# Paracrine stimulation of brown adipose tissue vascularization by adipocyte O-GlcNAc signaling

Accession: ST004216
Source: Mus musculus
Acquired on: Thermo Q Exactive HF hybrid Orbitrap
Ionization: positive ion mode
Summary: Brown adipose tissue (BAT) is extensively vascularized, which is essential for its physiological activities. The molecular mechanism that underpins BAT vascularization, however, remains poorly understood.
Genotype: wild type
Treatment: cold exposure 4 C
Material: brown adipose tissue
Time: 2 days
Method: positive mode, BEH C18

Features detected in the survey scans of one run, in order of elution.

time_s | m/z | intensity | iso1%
761 | 127.964 | 1.6e6 | -
761 | 131.975 | 1.5e6 | -
761 | 126.968 | 1.3e6 | -
761 | 102.128 | 1.3e6 | -
761 | 302.260 | 1.3e6 | 42
761 | 114.956 | 1.0e6 | -
761 | 118.944 | 1.0e6 | -
761 | 192.009 | 9.7e5 | -
761 | 147.952 | 9.0e5 | -
761 | 91.957 | 8.7e5 | -
761 | 116.960 | 8.0e5 | -
761 | 120.959 | 8.0e5 | -
761 | 107.972 | 7.9e5 | -
761 | 123.983 | 7.1e5 | -
761 | 129.960 | 6.7e5 | -
761 | 113.977 | 5.6e5 | -
761 | 139.988 | 5.2e5 | -
761 | 124.973 | 4.3e5 | -
761 | 164.970 | 4.2e5 | -
761 | 118.955 | 3.9e5 | -
761 | 187.005 | 3.9e5 | -
761 | 247.929 | 3.8e5 | -
761 | 133.973 | 3.2e5 | -
762 | 116.972 | 4.1e6 | -
762 | 127.956 | 2.6e6 | -
762 | 108.959 | 2.4e6 | -
762 | 90.949 | 1.1e6 | -
762 | 163.965 | 1.1e6 | -
762 | 138.952 | 1.0e6 | -
762 | 117.980 | 9.9e5 | -
762 | 186.981 | 7.0e5 | -
762 | 280.618 | 6.5e5 | -
762 | 102.954 | 4.1e5 | -
762 | 128.956 | 3.6e5 | -
762 | 207.016 | 3.5e5 | -
762 | 194.118 | 6.9e5 | -
762 | 213.167 | 6.4e5 | -
762 | 191.972 | 5.8e5 | -
763 | 565.567 | 1.6e6 | 37
763 | 106.944 | 1.2e6 | -
763 | 144.963 | 6.2e5 | -
763 | 120.943 | 4.3e5 | -
763 | 162.954 | 4.0e5 | -
763 | 290.926 | 3.4e5 | -
763 | 159.982 | 5.0e6 | -
763 | 178.985 | 4.9e6 | -
763 | 161.970 | 2.6e6 | -
763 | 173.962 | 2.0e6 | -
763 | 205.988 | 2.0e6 | -
763 | 180.981 | 1.9e6 | -
763 | 179.978 | 4.8e5 | -
764 | 160.990 | 5.9e5 | -
764 | 161.057 | 3.7e5 | -
765 | 163.112 | 5.7e5 | -
765 | 128.071 | 4.2e5 | -
766 | 192.980 | 2.7e6 | -
766 | 74.060 | 1.9e6 | -
766 | 175.988 | 1.2e6 | -
766 | 400.778 | 3.7e5 | -
766 | 276.946 | 3.4e5 | -
766 | 151.005 | 9.2e5 | -
766 | 76.076 | 8.8e5 | -
766 | 160.006 | 3.7e5 | -
766 | 146.974 | 3.4e5 | -
767 | 128.964 | 1.0e6 | -
767 | 338.342 | 1.5e6 | -
767 | 96.963 | 1.2e6 | -
767 | 280.263 | 5.8e5 | -
767 | 130.034 | 5.2e5 | -
768 | 116.984 | 7.0e5 | -
768 | 174.989 | 5.8e5 | -
768 | 163.133 | 5.4e5 | -
769 | 198.994 | 4.9e5 | -
769 | 205.016 | 4.0e5 | -
770 | 97.004 | 1.0e6 | -
770 | 115.015 | 9.1e5 | -
770 | 158.974 | 8.1e5 | -
770 | 131.107 | 7.3e5 | -
770 | 235.973 | 4.7e5 | -
771 | 207.159 | 4.9e6 | -
771 | 194.980 | 9.6e5 | -
771 | 198.994 | 5.6e5 | -
771 | 251.123 | 5.0e5 | -
771 | 307.084 | 4.3e5 | -
771 | 284.295 | 3.8e5 | -
771 | 109.024 | 4.5e6 | -
771 | 153.050 | 4.2e6 | -
771 | 141.014 | 4.2e6 | -
771 | 95.008 | 4.1e6 | -
771 | 113.019 | 2.5e6 | -
771 | 413.785 | 2.3e6 | 44
771 | 421.772 | 2.2e6 | 44
771 | 250.992 | 2.1e6 | -
771 | 788.617 | 1.8e6 | 49
771 | 224.993 | 1.5e6 | -
771 | 139.035 | 5.2e5 | -
771 | 222.998 | 4.8e5 | -
772 | 88.953 | 1.5e6 | -
772 | 186.976 | 1.1e6 | 19
772 | 200.974 | 1.0e6 | -
